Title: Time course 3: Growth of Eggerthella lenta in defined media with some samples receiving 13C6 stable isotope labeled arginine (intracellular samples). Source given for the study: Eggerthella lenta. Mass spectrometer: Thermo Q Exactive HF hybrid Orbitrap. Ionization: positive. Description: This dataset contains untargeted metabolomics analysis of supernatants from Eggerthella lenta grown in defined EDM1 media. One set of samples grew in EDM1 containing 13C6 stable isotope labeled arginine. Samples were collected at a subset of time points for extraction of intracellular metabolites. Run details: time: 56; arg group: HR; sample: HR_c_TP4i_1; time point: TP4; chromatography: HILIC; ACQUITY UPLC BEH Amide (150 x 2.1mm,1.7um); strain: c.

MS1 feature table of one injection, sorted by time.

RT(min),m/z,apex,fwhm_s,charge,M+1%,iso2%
4.31,96.9610,1.2e5,8,-,-,-
4.31,214.1274,8.7e4,9,-,-,-
4.31,239.1494,7.4e4,70,-,-,-
4.31,245.1144,5.3e4,17,-,-,-
4.31,140.9667,5.1e4,7,-,-,-
4.31,231.1029,4.9e4,3,-,-,-
4.31,141.9998,4.8e4,34,-,-,-
4.31,112.0758,4.7e4,43,-,-,-
4.31,179.0643,4.4e4,33,-,-,-
4.33,110.5219,4.6e4,8,-,-,-
4.34,99.9690,5.7e4,5,-,-,-
4.34,227.1755,4.7e4,2,-,-,-
4.34,97.9652,4.7e4,9,-,-,-
4.35,141.9522,2.0e5,9,-,-,-
4.35,141.9894,6.3e4,12,-,-,-
4.35,193.1057,4.4e4,9,-,-,-
4.38,214.0598,1.1e5,8,-,-,-
4.38,99.0138,5.9e4,11,-,-,-
4.39,152.0707,4.4e4,9,-,-,-
4.40,77.0390,6.0e5,15,-,-,-
4.40,197.1682,1.1e5,11,-,-,-
4.40,139.0755,5.6e4,10,-,-,-
4.40,184.1337,4.6e4,14,-,-,-
4.41,73.0762,2.9e5,8,-,-,-
4.41,198.1768,2.6e5,2,-,-,-
4.41,215.1051,9.6e4,8,-,-,-
4.41,214.1190,7.7e4,9,-,-,-
4.41,230.2478,7.3e4,54,-,-,-
4.41,196.1516,6.1e4,5,-,-,-
4.41,214.1381,5.0e4,10,-,-,-
4.41,99.9690,4.3e4,6,-,-,-
4.41,258.8859,4.0e4,16,-,-,-
4.42,140.9960,6.0e5,63,-,-,-
4.42,237.2325,1.1e5,23,-,-,-
4.42,104.1071,8.4e4,6,-,-,-
4.42,277.8604,5.1e4,5,-,-,-
4.42,124.0758,4.0e4,9,-,-,-
4.43,330.9158,2.6e5,56,-,-,-
4.43,184.9894,1.2e5,38,-,-,-
4.43,214.1158,1.1e5,14,-,-,-
4.43,182.9977,1.0e5,23,-,-,-
4.43,169.9774,8.4e4,8,-,-,-
4.43,183.0304,6.9e4,11,-,-,-
4.43,144.9889,6.0e4,21,-,-,-
4.43,133.9271,5.7e4,7,-,-,-
4.43,227.1754,5.2e4,8,-,-,-
4.43,180.1501,4.8e4,34,-,-,-
4.44,214.9724,1.3e5,13,-,-,-
4.44,213.2126,1.3e5,15,-,-,-
4.44,182.9415,5.7e4,8,-,-,-
4.44,110.0602,3.9e4,22,-,-,-
4.45,196.1615,2.3e5,10,-,-,-
4.45,94.0652,2.2e5,6,-,-,-
4.45,441.7885,1.5e5,7,2,58,-
4.45,182.9729,1.0e5,14,-,-,-
4.45,155.1180,9.3e4,67,-,-,-
4.45,117.1104,4.4e4,25,-,-,-
4.46,354.9323,1.0e5,35,-,-,-
4.46,196.1545,9.6e4,5,-,-,-
4.46,214.2043,5.9e4,32,-,-,-
4.46,176.9599,5.5e4,9,-,-,-
4.46,300.2022,5.1e4,22,-,-,-
4.46,651.6801,5.1e4,14,-,-,-
4.46,460.2700,4.8e4,11,-,-,-
4.46,168.9198,4.6e4,28,-,-,-
4.46,109.0225,3.9e4,4,-,-,-
4.46,213.9741,4.8e4,30,-,-,-
4.48,214.1456,2.9e5,10,1,11,-
4.48,198.1955,7.4e4,6,-,-,-
4.48,201.9762,6.6e4,10,-,-,-
4.48,200.0745,4.6e4,17,-,-,-
4.48,179.0643,3.9e4,8,-,-,-
4.48,128.9509,2.9e5,49,-,-,-
4.48,214.0706,2.5e5,7,-,-,-
4.48,98.9614,2.4e5,37,-,-,-
4.48,215.1050,1.0e5,3,-,-,-
4.48,290.2690,4.7e4,5,-,-,-
4.48,438.3793,4.3e4,8,-,-,-
4.49,136.0217,6.6e4,21,-,-,-
4.49,108.5177,4.8e4,19,-,-,-
4.49,313.9291,4.1e4,13,-,-,-
4.50,182.9758,2.3e5,38,-,-,-
4.50,196.1594,2.2e5,30,-,-,-
4.50,196.1186,6.8e4,5,-,-,-
4.50,99.0136,5.1e4,5,-,-,-
4.50,258.8861,4.4e4,4,-,-,-
4.51,326.9204,2.7e5,41,-,-,-
4.51,226.0903,1.6e5,7,-,-,-
4.51,155.9744,6.9e4,12,-,-,-
4.51,309.8954,6.2e4,10,-,-,-
4.51,228.2322,5.8e4,44,-,-,-
4.51,337.1215,5.0e4,20,-,-,-
4.51,135.1018,4.9e4,15,-,-,-
4.51,154.1228,4.6e4,47,-,-,-
4.52,136.0620,2.3e5,7,-,-,-
4.52,96.9610,1.6e5,35,-,-,-
4.52,392.7926,1.5e5,39,-,-,-
4.52,307.9000,1.3e5,55,-,-,-
4.52,366.7981,9.0e4,20,-,-,-
4.52,140.9665,8.6e4,6,-,-,-
4.52,198.1958,8.0e4,10,-,-,-
4.52,277.8603,6.2e4,4,-,-,-
4.52,434.8216,5.6e4,15,-,-,-
4.52,198.1598,4.4e4,6,-,-,-
4.52,71.9722,4.2e4,62,-,-,-
4.52,156.1385,4.0e4,34,-,-,-
4.52,316.7972,4.0e4,7,-,-,-
4.54,214.1490,2.7e5,12,-,-,-
4.54,214.0346,2.2e5,10,-,-,-
4.54,327.9186,1.3e5,54,-,-,-
4.54,197.1682,8.7e4,9,-,-,-
4.54,141.9290,6.8e4,11,-,-,-
4.54,74.1086,6.5e4,14,-,-,-
4.54,161.9734,3.9e4,27,-,-,-
4.54,145.9895,3.8e4,5,-,-,-
4.55,77.9988,4.5e4,12,-,-,-
4.56,106.0500,4.2e4,6,-,-,-
4.57,214.1363,9.0e4,6,-,-,-
4.57,60.0576,6.1e4,5,-,-,-
4.57,181.1701,5.6e4,31,-,-,-
4.57,231.1029,5.0e4,3,-,-,-
4.58,175.1192,4.1e4,12,-,-,-
4.59,214.0314,2.9e5,21,-,-,-
4.59,214.0670,2.1e5,7,-,-,-
4.59,198.1740,6.1e4,6,-,-,-
4.59,78.0422,6.1e4,34,-,-,-
4.59,320.8840,3.9e4,5,-,-,-
4.60,141.1025,6.5e4,6,-,-,-
4.60,234.1152,5.6e4,20,-,-,-
4.61,198.1769,2.6e5,14,-,-,-
4.61,160.9696,9.8e4,44,-,-,-
4.61,183.0009,6.6e4,20,-,-,-
4.61,99.0554,4.3e4,63,-,-,-
4.62,122.0966,6.2e5,8,1,13,-
4.62,130.1592,4.5e5,31,-,-,-
4.62,289.8892,4.4e5,41,-,-,-
4.62,192.1597,3.9e5,5,-,-,-
4.62,100.9321,3.3e5,70,-,-,-
4.62,433.8195,3.1e5,41,-,-,-
4.62,125.0711,2.9e5,76,-,-,-
4.62,214.1119,2.9e5,5,-,-,-
4.62,112.9559,2.2e5,59,-,-,-
4.62,329.9185,2.0e5,48,-,-,-
4.62,224.0123,2.0e5,49,-,-,-
4.62,196.1823,1.6e5,7,-,-,-
4.62,130.9666,1.3e5,56,-,-,-
4.62,214.1238,1.2e5,22,-,-,-
4.62,317.1897,1.0e5,17,-,-,-
4.62,464.7229,9.5e4,27,-,-,-
4.62,182.9977,9.1e4,11,-,-,-
4.62,112.1122,9.0e4,46,-,-,-
4.62,182.9691,8.3e4,10,-,-,-
4.62,154.0864,8.0e4,6,-,-,-
4.62,196.1875,7.0e4,13,-,-,-
4.62,99.0136,6.9e4,4,-,-,-
4.62,183.0040,6.7e4,5,-,-,-
4.62,431.8239,6.6e4,10,-,-,-
4.62,176.1034,6.3e4,28,-,-,-
4.62,291.8847,1.8e5,29,-,-,-
4.62,538.7232,1.4e5,52,-,-,-
4.62,111.0554,8.4e4,20,-,-,-
4.62,196.2219,6.2e4,10,-,-,-
4.62,99.9481,5.9e4,9,-,-,-
4.62,78.0422,5.8e4,7,-,-,-
4.62,144.9887,5.1e4,4,-,-,-
4.62,139.9926,4.1e4,13,-,-,-
4.62,98.9659,4.1e4,8,-,-,-
4.62,228.0083,4.1e4,6,-,-,-
4.62,186.9565,4.0e4,7,-,-,-
4.63,215.1048,1.0e5,16,-,-,-
4.64,137.9985,4.2e4,23,-,-,-
4.65,233.1220,7.4e4,24,-,-,-
4.65,309.8953,6.2e4,23,-,-,-
4.65,97.9649,5.7e4,15,-,-,-
4.65,201.9762,5.4e4,29,-,-,-
4.65,167.0895,4.6e4,21,-,-,-
4.65,114.9352,4.4e4,34,-,-,-
4.65,112.0181,4.1e4,3,-,-,-
4.65,99.9685,3.9e4,12,-,-,-
4.67,142.9557,1.1e5,48,-,-,-
4.67,99.0136,8.7e4,4,-,-,-
4.67,182.9396,8.5e4,22,-,-,-
4.67,214.1295,8.0e4,3,-,-,-
4.67,140.9668,7.7e4,6,-,-,-
4.67,226.0122,7.6e4,13,-,-,-
4.67,196.1194,7.4e4,37,-,-,-
4.67,144.9570,7.3e4,56,-,-,-
4.67,60.0575,6.5e4,4,-,-,-
4.67,248.8628,5.7e4,19,-,-,-
4.67,277.8602,4.9e4,6,-,-,-
4.67,156.1497,4.3e4,6,-,-,-
4.68,285.8938,6.3e5,53,-,-,-
4.68,288.8917,3.6e5,52,-,-,-
4.68,286.8919,2.8e5,51,-,-,-
4.68,274.2742,2.7e5,13,1,18,-
4.68,182.9771,2.4e5,24,-,-,-
4.68,196.1615,2.2e5,9,-,-,-
4.68,139.9988,1.6e5,47,-,-,-
4.68,364.7978,1.5e5,50,-,-,-
4.68,181.9932,1.2e5,53,-,-,-
4.68,137.9877,1.2e5,51,-,-,-
4.68,332.9115,1.1e5,27,-,-,-
4.68,405.8244,9.9e4,38,-,-,-
4.68,304.8919,9.2e4,28,-,-,-
4.68,258.8860,6.0e4,8,-,-,-
4.68,363.7899,5.9e4,19,-,-,-
4.68,197.9800,4.0e4,6,-,-,-
4.69,182.1905,2.0e5,35,-,-,-
4.69,89.9400,1.2e5,52,-,-,-
4.69,213.2075,8.3e4,8,-,-,-
4.69,115.9794,6.8e4,8,-,-,-
4.69,208.1699,5.4e4,24,-,-,-
4.70,214.0640,1.4e5,4,-,-,-
4.70,214.1191,1.4e5,8,-,-,-
4.70,303.9043,1.3e5,55,-,-,-
4.70,197.0012,9.9e4,39,-,-,-
4.70,197.1680,9.3e4,8,-,-,-
4.70,198.1948,8.6e4,7,-,-,-
4.70,144.9888,6.8e4,4,-,-,-
4.70,241.2281,6.4e4,65,-,-,-
4.70,115.0948,4.4e4,27,-,-,-
4.70,390.7976,4.2e4,10,-,-,-
4.71,99.0136,8.4e4,2,-,-,-
4.71,217.0979,6.1e4,6,-,-,-
4.74,357.8237,7.8e4,27,-,-,-
4.74,110.5218,6.8e4,17,-,-,-
4.74,60.0575,6.4e4,5,-,-,-
4.74,214.1335,5.6e4,13,-,-,-
4.74,206.0668,4.1e4,7,-,-,-
4.75,213.9744,5.3e4,5,-,-,-
4.76,246.8623,5.6e5,52,-,-,-
4.76,196.1805,2.4e5,32,-,-,-
4.76,129.9587,1.8e5,50,-,-,-
4.76,143.9629,1.5e5,55,-,-,-
4.76,157.1701,1.2e5,20,-,-,-
4.76,196.1551,1.2e5,19,-,-,-
4.76,198.1960,1.0e5,15,-,-,-
4.76,246.2428,9.5e4,23,-,-,-
4.76,140.9666,6.5e4,5,-,-,-
4.76,177.9800,6.2e4,19,-,-,-
4.76,198.1599,5.8e4,13,-,-,-
4.76,151.0966,5.5e4,61,-,-,-
4.76,74.1006,5.3e4,4,-,-,-
4.76,437.7962,5.3e4,11,-,-,-
4.76,71.9711,4.8e4,59,-,-,-
4.76,164.1071,4.4e4,19,-,-,-
4.77,264.8733,2.4e5,56,-,-,-
4.77,129.1023,1.3e5,84,-,-,-
4.77,215.1051,1.1e5,8,-,-,-
4.77,419.7750,7.6e4,5,-,-,-
4.77,304.9023,5.8e4,32,-,-,-
4.77,432.8229,5.4e4,34,-,-,-
4.78,214.0589,1.1e5,31,-,-,-
4.78,78.0422,5.4e4,25,-,-,-
4.78,438.3791,4.3e4,7,-,-,-
4.79,117.0851,8.5e4,5,-,-,-
4.79,404.8164,6.7e4,24,-,-,-
4.79,322.2857,5.9e4,23,-,-,-
4.79,318.9081,4.7e4,30,-,-,-
4.79,360.8203,4.5e4,15,-,-,-
4.80,182.9929,2.1e5,34,-,-,-
4.80,99.0137,8.6e4,5,-,-,-
4.80,60.0576,7.8e4,5,-,-,-
4.80,200.0743,6.4e4,8,-,-,-
4.80,183.9845,1.2e5,4,-,-,-
4.81,137.0002,2.1e5,41,-,-,-
4.81,137.0459,1.9e5,4,-,-,-
4.81,111.9845,8.1e4,39,-,-,-
4.81,505.7494,6.4e4,11,-,-,-
4.81,651.6800,5.4e4,19,-,-,-
4.81,112.0180,5.3e4,8,-,-,-
4.81,313.9290,4.9e4,18,-,-,-
4.81,143.1543,4.9e4,30,-,-,-
4.81,536.7274,4.8e4,26,-,-,-
4.81,100.0777,4.5e4,8,-,-,-
4.81,159.0765,3.9e4,9,-,-,-
4.82,96.9720,2.2e5,60,-,-,-
4.82,70.9419,5.9e4,57,-,-,-
4.83,77.0390,6.3e5,33,-,-,-
4.83,95.9735,5.0e5,62,-,-,-
4.83,73.0761,3.2e5,70,-,-,-
4.83,165.1250,2.9e5,3,-,-,-
4.83,77.0374,9.6e4,69,-,-,-
4.83,141.9905,8.0e4,6,-,-,-
4.83,209.9459,6.9e4,117,-,-,-
4.83,168.9197,5.9e4,24,-,-,-
4.83,313.1435,5.2e4,43,-,-,-
4.83,135.1018,5.1e4,14,-,-,-
4.83,343.2957,4.3e4,3,-,-,-
4.84,268.1042,3.9e5,5,1,28,-
4.84,214.0704,3.0e5,6,-,-,-
4.84,182.9763,2.5e5,15,-,-,-
4.84,141.9534,2.2e5,5,-,-,-
4.84,182.9762,2.2e5,17,-,-,-
4.84,218.2119,2.0e5,31,-,-,-
4.84,99.0137,1.0e5,3,-,-,-
4.84,104.0706,1.0e5,7,-,-,-
4.84,244.8670,8.9e4,46,-,-,-
4.84,160.1082,4.9e4,3,-,-,-
4.84,106.0500,4.3e4,12,-,-,-
4.84,462.1466,3.9e4,15,-,-,-
4.85,190.9788,4.9e4,9,-,-,-
4.85,218.0912,4.6e4,28,-,-,-
4.87,196.1615,2.1e5,5,-,-,-
4.87,183.0302,8.5e4,12,-,-,-
4.87,196.2200,7.9e4,12,-,-,-
4.87,118.9429,6.7e4,53,-,-,-
4.87,93.0403,3.9e4,16,-,-,-
4.88,60.0576,8.8e4,4,-,-,-
4.88,371.3271,5.1e4,8,-,-,-
4.88,169.1701,4.7e4,25,-,-,-
4.88,228.2321,4.6e4,13,-,-,-
4.88,110.0602,3.8e4,12,-,-,-
4.89,99.0136,1.2e5,3,-,-,-
4.89,141.9287,6.4e4,6,-,-,-
4.89,233.1218,5.3e4,6,-,-,-
4.90,158.9725,1.6e5,74,-,-,-
4.90,140.9667,8.2e4,6,-,-,-
4.90,143.1179,6.6e4,14,-,-,-
4.90,337.1211,4.8e4,8,-,-,-
4.91,215.1040,9.7e4,16,-,-,-
4.91,407.8236,5.9e4,60,-,-,-
4.92,214.1192,1.1e5,5,-,-,-
4.92,314.0145,5.1e4,45,-,-,-
4.93,143.9592,6.0e5,4,-,-,-
4.93,125.1075,5.2e5,48,1,10,-
4.93,198.1768,3.3e5,5,-,-,-
4.93,214.0296,2.7e5,5,-,-,-
4.93,214.0406,7.2e4,8,-,-,-
4.93,175.1191,6.6e4,45,-,-,-
4.93,115.9639,5.3e4,2,-,-,-
4.93,318.7924,2.3e5,27,-,-,-
4.93,84.0809,2.0e5,16,-,-,-
4.93,116.1435,1.3e5,43,-,-,-
4.93,197.1677,9.3e4,22,-,-,-
4.93,99.0917,8.3e4,6,-,-,-
4.93,640.5968,6.8e4,5,-,-,-
4.93,194.1181,6.0e4,6,-,-,-
4.93,208.1699,5.0e4,3,-,-,-
4.93,184.1337,4.2e4,4,-,-,-
4.93,178.0353,4.0e4,21,-,-,-
4.93,97.9730,3.9e4,8,-,-,-
4.94,102.0914,2.7e5,5,-,-,-
4.94,214.0639,1.1e5,6,-,-,-
4.95,141.9533,2.5e5,4,-,-,-
4.95,196.1805,1.9e5,7,-,-,-
4.95,214.9726,1.9e5,3,-,-,-
4.95,213.2122,1.8e5,3,-,-,-
4.95,90.0914,7.3e4,7,-,-,-
4.95,271.2020,7.2e4,4,-,-,-
4.95,128.0820,5.2e4,14,-,-,-
4.95,99.0107,4.2e4,8,-,-,-
4.95,140.1265,4.0e4,8,-,-,-
4.95,313.1947,3.9e4,4,-,-,-
4.95,215.0349,3.8e4,6,-,-,-
4.96,83.0856,6.3e5,5,1,6,-
4.96,178.1440,3.8e5,5,1,11,-
4.96,359.8189,2.8e5,58,-,-,-
4.96,141.9526,2.6e5,7,-,-,-
4.96,306.9020,7.5e4,41,-,-,-
4.96,213.9752,5.6e4,8,-,-,-
4.96,336.8030,5.3e4,70,-,-,-
4.96,316.7972,5.1e4,31,-,-,-
4.96,195.3996,4.6e4,3,-,-,-
4.96,142.4354,4.4e4,5,-,-,-
4.96,182.1172,4.3e4,4,-,-,-
4.96,106.0499,4.0e4,3,-,-,-
4.96,80.0496,4.0e4,13,-,-,-
4.97,214.1258,4.5e4,5,-,-,-
4.98,99.0138,1.3e5,11,-,-,-
4.98,141.9287,6.4e4,10,-,-,-
4.98,649.6010,4.5e4,3,-,-,-
4.98,438.3789,4.4e4,10,-,-,-
4.98,667.4152,3.9e4,4,-,-,-
5.00,675.8169,5.8e4,2,-,-,-
5.00,227.2195,4.7e4,4,-,-,-
5.00,146.9769,4.5e4,12,-,-,-
5.00,583.3769,4.5e4,5,-,-,-
5.01,74.0941,1.4e5,11,-,-,-
5.01,343.2957,1.2e5,8,-,-,-
5.01,658.6071,4.0e4,5,-,-,-
5.01,389.2540,3.9e4,3,-,-,-
5.02,196.1515,6.0e4,6,-,-,-
5.02,214.2041,4.6e4,3,-,-,-
5.03,87.0041,9.8e4,35,-,-,-
5.04,184.1814,6.3e4,13,-,-,-
5.04,60.0810,5.6e4,9,-,-,-
5.04,224.9884,5.3e4,4,-,-,-
5.04,110.0602,5.1e4,27,-,-,-
5.04,173.1283,4.6e4,13,-,-,-
5.04,303.1739,4.2e4,11,-,-,-
5.04,215.1513,4.1e4,5,-,-,-
5.05,154.9904,2.2e5,51,-,-,-
5.05,101.0791,1.8e5,128,-,-,-
5.05,96.9610,1.4e5,18,-,-,-
5.05,183.9849,1.3e5,3,-,-,-
5.05,215.1050,1.2e5,15,-,-,-
5.05,108.0643,6.9e4,3,-,-,-
5.05,61.0109,6.4e4,3,-,-,-
5.05,693.4278,5.5e4,6,-,-,-
